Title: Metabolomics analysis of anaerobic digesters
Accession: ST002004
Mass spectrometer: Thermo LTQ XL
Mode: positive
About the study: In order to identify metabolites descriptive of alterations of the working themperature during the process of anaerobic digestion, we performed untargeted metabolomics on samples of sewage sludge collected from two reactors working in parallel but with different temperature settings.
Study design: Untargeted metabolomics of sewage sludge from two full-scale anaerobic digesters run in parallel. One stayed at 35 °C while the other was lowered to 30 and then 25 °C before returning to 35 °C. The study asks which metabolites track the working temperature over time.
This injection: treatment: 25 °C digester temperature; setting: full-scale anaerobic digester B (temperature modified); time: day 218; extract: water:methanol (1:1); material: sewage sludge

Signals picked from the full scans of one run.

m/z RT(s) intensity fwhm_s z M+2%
256.945 932 1.2e4 6 - -
77.004 932 1.1e4 10 - -
69.044 932 9.4e3 12 - -
100.112 933 9.4e3 8 - -
257.968 933 9.0e3 4 - -
194.749 933 8.8e3 49 - -
158.985 934 2.9e4 5 - -
164.123 934 1.6e4 23 - -
243.287 934 1.1e4 30 - -
130.491 934 1.1e4 15 - -
159.015 934 1.0e4 14 - -
268.099 934 1.6e4 14 - -
356.472 934 1.4e4 11 - -
218.975 934 9.0e3 19 - -
414.322 935 1.0e4 20 - -
164.124 936 1.2e4 22 - -
163.132 936 1.0e4 4 - -
131.162 937 3.4e4 164 - -
65.019 937 1.2e4 7 - -
200.014 937 1.2e4 15 - -
320.523 937 1.1e4 8 - -
176.139 939 1.5e4 31 - -
109.076 939 9.1e3 11 - -
254.938 939 8.9e3 10 - -
301.008 939 7.7e3 14 - -
105.042 940 1.8e4 15 - -
158.154 940 9.1e3 40 - -
237.944 941 3.1e4 62 - -
303.068 941 1.1e4 43 - -
294.895 941 1.0e4 20 - -
370.295 941 9.1e3 11 - -
158.980 941 8.7e3 4 - -
166.112 942 2.3e4 37 - -
141.113 942 1.2e4 108 - -
356.472 942 1.1e4 13 - -
286.106 942 1.7e4 15 - -
255.939 942 1.4e4 22 - -
267.172 942 8.8e3 12 - -
135.101 942 8.3e3 7 - -
158.996 943 2.9e5 5 - -
98.975 943 3.2e4 8 - -
140.000 943 2.2e4 5 - -
139.987 943 1.1e4 24 - -
200.028 944 2.7e4 17 - -
118.086 944 1.6e4 5 - -
288.118 944 1.4e4 6 - -
257.967 944 1.3e4 6 - -
149.117 944 1.2e4 6 - -
158.012 945 2.0e5 20 - -
237.979 946 2.5e4 22 - -
192.052 946 1.7e4 12 - -
243.287 946 1.4e4 5 - -
212.086 946 1.2e4 21 - -
172.152 946 9.2e3 19 - -
194.755 946 8.9e3 12 - -
287.117 947 1.4e5 27 - -
81.520 947 1.4e4 13 - -
309.098 947 1.3e4 16 - -
157.999 947 9.6e3 12 - -
240.015 947 9.2e3 15 - -
81.988 948 3.6e4 28 - -
166.114 948 2.4e4 6 - -
96.921 948 7.7e3 5 - -
200.019 949 3.1e4 6 - -
151.096 949 1.7e4 56 - -
165.050 950 1.4e4 5 - -
419.277 950 1.4e4 15 - -
146.099 950 1.8e4 20 - -
112.895 950 1.5e4 25 - -
74.096 951 3.4e5 17 - -
277.477 951 1.6e4 5 - -
192.545 951 7.7e3 4 - -
305.087 952 1.0e4 7 - -
158.996 953 3.3e5 21 - -
114.091 953 2.9e4 37 - -
157.974 953 1.3e4 35 - -
269.099 953 1.0e4 10 - -
223.010 953 1.0e4 11 - -
102.033 953 9.6e3 7 - -
253.939 953 9.1e3 10 - -
325.072 954 3.1e4 31 - -
99.091 954 2.3e4 31 - -
254.938 954 1.3e4 13 - -
286.123 954 1.2e4 6 - -
200.031 954 1.1e4 5 - -
87.091 955 1.4e5 11 - -
268.097 955 3.1e4 11 - -
164.102 955 3.1e4 20 - -
193.143 955 1.2e4 19 - -
65.019 955 8.1e3 12 - -
66.150 956 1.2e4 71 - -
290.513 956 9.1e3 6 - -
165.109 957 3.6e5 5 - -
302.305 957 8.3e3 10 - -
130.059 957 7.9e3 9 - -
218.996 958 2.3e4 9 - -
89.071 958 1.1e4 11 - -
325.073 958 2.5e4 14 - -
181.979 958 8.9e3 7 - -
191.022 958 8.9e3 11 - -
124.095 959 2.1e4 19 - -
370.295 959 9.9e3 16 - -
146.094 960 2.9e4 5 - -
143.994 960 1.3e4 12 - -
75.099 960 1.1e4 23 - -
118.086 961 1.9e4 10 - -
164.129 961 1.1e4 15 - -
88.075 963 2.3e5 131 - -
163.132 964 1.1e4 33 - -
223.010 964 9.7e3 6 - -
164.124 965 1.3e4 9 - -
135.101 965 9.4e3 24 - -
104.106 966 1.6e4 12 - -
172.152 966 8.9e3 12 - -
305.087 967 1.1e4 34 - -
213.934 967 1.0e4 17 - -
289.113 967 9.0e3 22 - -
200.031 967 1.3e4 20 - -
104.992 967 1.3e4 15 - -
256.947 967 1.2e4 10 - -
414.928 967 8.9e3 7 - -
247.454 968 9.9e3 9 - -
325.072 969 2.9e4 4 - -
200.997 969 1.3e4 5 - -
256.951 969 1.3e4 45 - -
83.060 969 1.0e4 29 - -
81.520 969 9.6e3 14 - -
82.970 969 9.6e3 50 - -
414.320 969 8.2e3 7 - -
358.368 969 7.9e3 12 - -
167.963 969 7.8e3 9 - -
98.965 969 7.7e3 10 - -
158.012 970 1.7e5 20 - -
164.140 970 2.3e4 19 - -
164.079 970 2.2e4 29 - -
298.994 970 1.3e4 26 - -
105.042 970 1.3e4 19 - -
177.007 970 1.1e4 22 - -
253.939 970 8.8e3 11 - -
463.303 970 8.5e3 17 - -
294.929 971 1.9e4 47 - -
164.124 971 1.4e4 10 - -
256.954 971 1.0e4 5 - -
294.895 971 1.0e4 20 - -
192.544 971 9.0e3 16 - -
164.093 971 8.7e3 17 - -
325.072 972 2.7e4 15 - -
101.071 972 2.6e4 9 - -
286.120 972 1.9e4 55 - -
316.960 972 1.3e4 26 - -
309.099 972 9.7e3 9 - -
114.091 973 2.3e4 21 - -
286.106 973 1.9e4 27 - -
138.938 973 9.3e3 33 - -
255.955 974 1.1e4 20 - -
306.264 974 7.7e3 14 - -
164.127 975 1.0e4 14 - -
149.117 975 9.2e3 17 - -
279.159 975 2.6e4 53 - -
155.154 975 8.6e3 12 - -
124.096 975 8.0e3 7 - -
192.052 976 1.0e4 11 - -
193.144 976 8.3e3 9 - -
74.096 978 3.3e5 18 - -
206.991 978 1.1e4 9 - -
208.990 978 9.7e3 26 - -
81.520 978 9.2e3 11 - -
77.071 979 1.9e4 13 - -
356.472 979 8.2e3 5 - -
267.172 979 8.2e3 32 - -
158.012 981 1.4e5 49 - -
200.018 981 2.1e4 22 - -
286.106 981 1.8e4 11 - -
59.061 981 1.6e4 10 - -
166.116 981 1.1e4 54 - -
164.103 982 3.9e4 19 - -
435.251 982 1.1e4 18 - -
98.975 983 2.3e4 7 - -
200.031 983 1.1e4 16 - -
223.005 983 8.9e3 16 - -
191.022 983 8.3e3 12 - -
112.895 984 1.4e4 69 - -
164.122 984 1.4e4 12 - -
164.125 984 1.2e4 15 - -
208.558 984 8.5e3 5 - -
124.086 985 2.8e4 38 - -
176.139 985 1.5e4 12 - -
358.367 985 9.4e3 4 - -
262.042 986 1.1e4 14 - -
286.121 988 2.1e4 24 - -
303.067 988 9.2e3 17 - -
164.106 989 1.0e5 18 - -
268.103 989 2.5e4 15 - -
268.097 989 2.3e4 12 - -
114.091 989 2.2e4 27 - -
206.992 989 1.6e4 20 - -
358.012 989 1.3e4 34 - -
210.170 989 1.1e4 9 - -
139.987 989 8.0e3 28 - -
89.079 989 7.9e3 18 - -
75.099 990 8.8e3 8 - -
256.939 991 7.4e4 199 - -
463.303 991 1.2e4 24 - -
294.895 991 1.0e4 20 - -
474.974 991 9.8e3 27 - -
118.086 992 2.3e4 23 - -
325.072 992 2.2e4 19 - -
109.076 992 1.1e4 8 - -
81.988 993 3.6e4 20 - -
164.094 993 1.3e4 20 - -
306.264 993 1.1e4 33 - -
164.126 993 1.1e4 30 - -
59.047 993 7.9e3 10 - -
239.106 994 8.7e3 18 - -
168.122 995 1.3e4 12 - -
177.007 995 1.0e4 15 - -
80.993 995 7.9e3 9 - -
101.071 996 2.5e4 10 - -
114.091 996 1.8e4 6 - -
377.007 996 1.7e4 8 - -
200.042 996 1.1e4 57 - -
277.477 996 9.0e3 16 - -
164.107 997 8.8e4 7 - -
144.982 997 5.8e4 49 - -
146.980 997 2.6e4 60 - -
243.287 997 1.4e4 25 - -
158.153 997 1.2e4 5 - -
302.305 997 8.6e3 9 - -
158.996 999 1.9e5 6 - -
104.107 999 1.3e4 34 - -
193.143 999 1.2e4 18 - -
298.994 999 1.0e4 18 - -
77.071 999 2.0e4 14 - -
199.180 999 1.3e4 49 - -
202.019 999 9.7e3 10 - -
267.172 999 8.9e3 14 - -
75.099 999 8.8e3 13 - -
87.091 1000 3.2e4 12 - -
164.098 1000 1.6e4 8 - -
256.953 1000 1.5e4 13 - -
256.947 1000 9.2e3 16 - -
247.454 1000 8.3e3 7 - -
479.276 1001 1.3e4 9 - -
83.060 1001 9.1e3 22 - -
82.970 1002 9.0e3 74 - -
165.109 1003 3.8e5 8 - -
74.096 1003 3.2e5 5 - -
268.097 1003 2.8e4 7 - -
204.995 1003 2.4e4 86 - -
158.984 1003 2.0e4 7 - -
167.110 1003 1.6e4 16 - -
419.276 1003 1.6e4 16 - -
164.133 1003 1.0e4 7 - -
309.098 1003 1.0e4 28 - -
289.113 1003 9.8e3 15 - -
164.128 1003 9.6e3 11 - -
194.763 1003 9.4e3 18 - -
286.106 1005 2.0e4 36 - -
286.121 1005 1.9e4 12 - -
146.094 1006 2.2e4 14 - -
220.021 1006 1.4e4 45 - -
158.996 1007 2.0e5 5 1 -
81.988 1007 3.3e4 8 - -
200.027 1007 1.9e4 27 - -
288.117 1007 1.6e4 11 - -
370.295 1007 8.6e3 15 - -
98.975 1007 1.7e4 11 - -
99.092 1007 1.6e4 29 - -
325.073 1008 2.8e4 5 - -
255.939 1009 1.5e4 13 - -
449.216 1009 1.5e4 20 - -
104.992 1009 1.4e4 26 - -
89.071 1009 1.1e4 20 - -
163.132 1009 9.7e3 17 - -
256.952 1009 9.3e3 14 - -
223.005 1009 8.4e3 17 - -
87.091 1010 2.7e4 5 - -
164.171 1010 2.1e4 35 - -
354.907 1010 1.8e4 23 - -
164.125 1010 1.2e4 23 - -
435.251 1010 8.7e3 19 - -
158.996 1011 1.8e5 12 - -
165.965 1011 2.3e4 6 - -
164.140 1011 2.1e4 25 - -
141.113 1011 1.5e4 7 - -
193.143 1011 1.1e4 9 - -
164.134 1012 8.7e3 14 - -
100.112 1012 8.0e3 17 - -
74.096 1013 3.2e5 7 - -
178.125 1013 3.8e4 42 - -
164.117 1013 2.8e4 6 - -
255.955 1013 1.0e4 27 - -
120.966 1014 2.6e4 17 - -
124.094 1014 1.9e4 14 - -
163.968 1015 3.0e4 95 - -
196.918 1015 2.1e4 17 - -
158.984 1015 1.7e4 15 - -
64.015 1016 3.7e5 4 - -
307.488 1016 1.1e4 11 - -
192.052 1016 1.0e4 25 - -
458.348 1016 9.5e3 9 - -
194.768 1016 8.0e3 33 - -
414.954 1016 2.0e4 8 - -
358.012 1016 1.2e4 14 - -
198.950 1016 1.1e4 27 - -
172.152 1016 1.0e4 24 - -
196.903 1016 8.9e3 11 - -
222.005 1017 1.7e4 36 - -
479.277 1017 1.3e4 17 - -
139.989 1017 8.8e3 11 - -
74.096 1018 2.9e5 5 - -
87.091 1018 2.2e4 8 - -
326.069 1018 2.0e4 5 - -
200.028 1018 1.7e4 24 - -
81.520 1018 1.2e4 11 - -
267.172 1018 1.1e4 32 - -
193.143 1018 1.1e4 27 - -
100.112 1018 1.1e4 14 - -
286.122 1019 2.1e4 29 - -
164.093 1019 1.2e4 30 - -
164.123 1019 1.2e4 7 - -
60.057 1019 8.3e3 16 - -
112.896 1020 1.3e4 6 - -
200.030 1020 9.6e3 13 - -
414.322 1020 9.0e3 23 - -
74.096 1021 3.5e5 14 1 -
98.975 1021 1.3e4 7 - -
309.098 1021 1.2e4 16 - -
286.107 1022 2.4e4 23 - -
286.120 1022 2.4e4 32 - -
325.072 1022 2.2e4 20 - -
268.103 1022 1.9e4 45 - -
200.018 1022 1.9e4 14 - -
305.087 1022 1.6e4 52 - -
377.007 1022 1.1e4 20 - -
79.990 1022 1.1e4 6 - -
262.042 1022 9.9e3 9 - -
139.990 1022 8.0e3 12 - -
81.988 1023 2.4e4 8 - -
140.002 1024 3.5e5 4 - -
164.132 1024 8.9e3 8 - -
64.015 1024 3.5e5 6 - -
288.117 1025 1.5e4 22 - -
255.939 1026 1.3e4 42 - -
114.893 1027 1.0e4 6 - -
254.938 1027 9.9e3 19 - -
101.071 1028 3.0e4 11 - -
164.122 1028 1.4e4 4 - -
207.159 1029 1.8e4 12 - -
306.264 1029 1.1e4 12 - -
141.113 1029 8.6e3 12 - -
192.052 1030 9.0e3 12 - -
370.295 1030 8.8e3 13 - -
256.952 1031 1.4e4 27 - -
158.996 1032 1.4e5 14 - -
114.091 1032 2.4e4 56 - -
64.015 1032 3.6e5 5 - -
87.091 1032 1.7e4 13 - -
256.946 1032 1.1e4 11 - -
202.019 1032 8.8e3 16 - -
200.018 1033 1.8e4 12 - -
98.975 1034 1.6e4 10 - -
64.015 1035 3.6e5 5 - -
164.106 1035 8.7e4 15 - -
99.091 1036 1.4e4 57 - -
289.113 1036 1.2e4 12 - -
255.955 1036 9.4e3 25 - -
81.988 1038 2.6e4 15 - -
288.117 1038 1.6e4 18 - -
104.107 1038 1.1e4 46 - -
402.047 1038 9.9e3 10 - -
146.094 1039 2.5e4 13 - -
286.098 1039 8.3e3 7 - -
268.098 1040 2.3e4 9 - -
114.091 1040 1.6e4 13 - -
164.123 1040 1.3e4 16 - -
200.027 1041 1.4e4 6 - -
277.477 1041 1.1e4 12 - -
155.154 1041 1.0e4 11 - -
463.303 1041 1.0e4 43 - -
298.994 1041 8.7e3 17 - -
141.113 1042 8.6e3 17 - -
419.276 1043 1.5e4 43 - -
164.123 1043 1.3e4 27 - -
60.045 1043 1.2e4 5 - -
164.100 1044 2.1e4 35 - -
449.216 1044 1.5e4 11 - -
164.090 1044 1.1e4 16 - -
75.099 1044 1.1e4 24 - -
370.295 1044 8.1e3 4 - -
278.955 1046 1.1e4 27 - -
195.122 1046 9.8e3 21 - -
309.098 1047 1.1e4 11 - -
294.929 1047 1.1e4 25 - -
268.097 1048 2.6e4 7 - -
435.250 1048 1.0e4 32 - -
165.050 1048 7.8e3 14 - -
112.895 1050 1.4e4 20 - -
98.975 1050 1.4e4 23 - -
192.052 1050 9.9e3 14 - -
